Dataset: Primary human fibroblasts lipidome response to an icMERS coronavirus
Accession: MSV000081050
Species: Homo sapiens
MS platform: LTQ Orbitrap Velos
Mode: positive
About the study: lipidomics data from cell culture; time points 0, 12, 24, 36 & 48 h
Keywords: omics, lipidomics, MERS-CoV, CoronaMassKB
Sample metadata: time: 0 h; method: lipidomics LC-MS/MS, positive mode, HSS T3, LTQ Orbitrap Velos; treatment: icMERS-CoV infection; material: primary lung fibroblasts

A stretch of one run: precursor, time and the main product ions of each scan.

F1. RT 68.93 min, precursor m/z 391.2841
[373.4033=30,279.1232=924,261.1076=121,166.9460=241,148.9606=999,113.0755=264,71.0719=109]

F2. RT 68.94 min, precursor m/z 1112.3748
[1095.2186=664,1094.1820=999,1052.0624=622,1041.8959=296,1028.2216=237,927.7275=291,823.9285=256,751.9695=220,648.7372=214,486.5399=344]

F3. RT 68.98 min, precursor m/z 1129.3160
[359.0288=588,355.0703=879,341.0179=535,299.0619=682,285.0099=415,281.0513=650,239.0952=360,225.0431=763,221.0845=999,149.0451=851]

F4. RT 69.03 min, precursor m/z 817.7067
[799.8886=336,798.9555=23,186.0088=88,185.0041=276,184.0255=999]

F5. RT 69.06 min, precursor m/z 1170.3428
[1153.3616=498,1152.2059=999,1138.6307=315,1111.2997=297,1110.2445=410,1098.1398=388,1082.7922=424,1071.1208=613,596.6573=316,532.4991=797]

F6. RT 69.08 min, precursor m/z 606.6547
[589.7954=264,588.6972=401,551.4231=64,354.3884=137,340.4037=999,326.3935=188,312.3555=126,300.3451=110,298.3186=170,284.3056=907]

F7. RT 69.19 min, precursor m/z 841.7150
[823.8903=397,823.0966=36,794.7598=25,783.9097=100,782.7661=138,781.8699=68,764.7007=24,184.0279=999]

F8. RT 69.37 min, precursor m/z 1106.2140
[554.4048=297,553.6483=999,552.9833=879]

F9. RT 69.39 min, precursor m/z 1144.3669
[592.6522=227,552.6612=163,371.1642=367,370.1127=431,369.1481=999,297.0547=158,296.1019=256,295.0510=690,282.0440=203,280.9998=509]

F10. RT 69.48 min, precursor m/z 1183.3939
[1167.0522=729,1166.0023=999,1152.4470=547,1148.3833=427,1125.0684=672,1108.5499=500,1096.0515=430,747.5421=425,574.5162=420,554.6814=394]

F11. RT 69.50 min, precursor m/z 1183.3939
[1166.0482=286,1165.2521=999,1148.1860=285,1125.5322=264,1124.3741=220,1109.6486=195,1018.9128=204,631.7917=202,555.7844=217,554.6134=215]

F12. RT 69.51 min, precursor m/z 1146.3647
[1128.1664=214,594.8445=999,593.8453=118,552.7573=529,371.1342=334,369.1546=241,297.1239=133,296.2464=127,295.0716=306,281.0610=198]

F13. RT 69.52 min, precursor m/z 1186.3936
[1169.2925=76,1168.1071=68,1110.3796=72,1001.1142=49,966.2007=39,779.9300=47,634.8256=999,574.4525=83,552.8819=338,462.6709=55]

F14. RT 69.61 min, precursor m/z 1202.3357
[651.8094=400,650.7626=320,504.1553=213,503.1305=288,430.0882=461,429.1768=999,356.1528=302,355.0240=717,340.9901=401,280.9931=448]

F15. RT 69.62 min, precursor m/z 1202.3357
[650.8227=940,552.7820=152,503.2153=450,429.1172=999,415.0977=134,355.0347=619,341.1173=299,325.0158=128,299.0388=128,281.0606=293]

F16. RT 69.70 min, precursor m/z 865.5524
[848.8371=54,848.1594=54,847.0333=35,807.7531=41,806.8151=82,805.8434=160,681.8438=25,552.7471=30,491.5931=999,340.0648=141]

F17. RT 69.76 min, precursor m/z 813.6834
[795.8234=307,794.8423=44,755.7710=32,754.6431=68,753.5966=108,184.0054=999]

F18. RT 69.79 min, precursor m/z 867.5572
[850.8278=255,850.0754=567,849.1880=274,809.9130=999,807.8159=396,782.8305=618,493.6616=916,492.7259=406,475.6827=691,184.0443=326]

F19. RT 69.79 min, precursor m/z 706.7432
[688.7271=35,632.7075=45,575.5926=35,185.0777=30,184.0735=999,123.1167=55,111.1172=24,109.1013=41,97.1011=36,95.0853=28]

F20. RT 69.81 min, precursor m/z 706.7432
[689.8494=295,688.9172=161,688.2333=28,671.8269=999,653.8354=147,648.7824=44,632.8395=52,613.8286=25,575.9053=40,184.0498=54]

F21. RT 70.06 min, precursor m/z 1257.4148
[1240.1730=409,1227.4579=207,1198.1577=181,838.3582=215,706.9249=999,655.7802=153,653.6431=134,651.6987=171,650.6160=186,636.7107=136]

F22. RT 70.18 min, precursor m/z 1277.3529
[1260.3259=283,503.2194=275,431.0428=296,430.1942=314,429.1219=646,357.1412=283,356.0820=258,355.0349=999,324.9916=319,281.1159=360]

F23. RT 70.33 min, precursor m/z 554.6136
[536.9062=53,535.9092=999]

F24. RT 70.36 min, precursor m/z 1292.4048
[683.6902=177,682.6283=142,371.2002=268,370.1553=473,369.1259=999,296.0840=159,294.9750=568,282.1761=169,280.9709=579,265.8754=87]

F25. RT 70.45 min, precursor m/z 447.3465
[431.1661=20,307.2244=365,289.1270=999,148.9438=71,141.0500=794,99.0814=191,85.0759=225]

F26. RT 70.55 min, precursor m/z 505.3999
[497.1406=68,488.4987=132,487.5071=999,463.5036=79,447.2904=262,417.0953=83,311.2574=53,267.2767=54,209.1591=60,151.1311=86]

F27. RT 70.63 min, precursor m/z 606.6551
[589.7830=385,588.7844=999,588.1053=104,551.4745=123,546.6357=93,356.4377=489,294.2398=187]

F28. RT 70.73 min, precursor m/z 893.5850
[524.5739=24,340.0054=83,185.0770=65,184.0735=999,124.9994=34,123.1171=30,109.1016=26,97.1012=40,95.0853=43]

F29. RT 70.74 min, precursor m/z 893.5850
[876.8585=120,876.0320=222,875.0197=230,833.8873=113,808.7122=202,636.6325=125,524.7146=113,519.5717=999,501.5571=806,340.1277=121]

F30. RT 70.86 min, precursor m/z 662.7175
[645.7203=122,644.7758=82,607.5723=45,340.3681=999,326.3358=46,312.3695=29,284.2671=446]
